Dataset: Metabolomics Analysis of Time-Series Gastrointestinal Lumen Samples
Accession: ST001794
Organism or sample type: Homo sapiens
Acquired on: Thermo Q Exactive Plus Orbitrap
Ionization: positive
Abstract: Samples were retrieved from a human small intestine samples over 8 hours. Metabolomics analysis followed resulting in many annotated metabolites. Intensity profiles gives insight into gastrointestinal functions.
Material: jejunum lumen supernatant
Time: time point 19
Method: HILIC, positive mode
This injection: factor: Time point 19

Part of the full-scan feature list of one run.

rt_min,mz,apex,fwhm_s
12.93,77.039,1.9e6,5
12.93,118.087,1.7e6,5
12.93,111.092,1.4e6,11
12.93,214.030,5.4e5,4
12.93,96.081,2.7e5,38
12.94,90.092,1.7e6,2
12.94,60.045,7.4e5,4
12.94,196.181,1.3e5,5
12.96,77.039,1.6e6,2
12.96,214.102,1.1e6,13
12.96,75.100,1.1e6,6
12.96,214.034,6.4e5,3
12.97,214.113,1.9e5,15
12.97,98.097,1.3e5,16
12.98,75.100,9.5e5,3
12.98,60.045,7.9e5,7
12.98,214.957,1.6e5,2
12.98,213.229,1.5e5,3
12.99,122.097,1.2e6,6
12.99,78.042,1.4e5,4
13.00,141.139,4.8e5,41
13.00,214.149,6.5e5,9
13.01,102.128,1.7e6,1
13.04,122.097,1.1e6,4
13.04,90.977,2.3e5,63
13.04,214.064,1.4e5,3
13.04,102.128,1.8e6,7
13.04,118.087,1.6e6,3
13.04,111.092,1.3e6,6
13.04,139.123,1.2e6,14
13.08,77.039,1.6e6,1
13.09,77.039,1.7e6,2
13.09,90.092,1.4e6,6
13.10,122.097,1.1e6,1
13.10,142.004,2.0e5,25
13.10,118.087,1.5e6,2
13.10,214.034,6.8e5,6
13.10,114.092,6.4e5,31
13.11,88.112,6.1e5,4
13.11,237.078,1.6e5,9
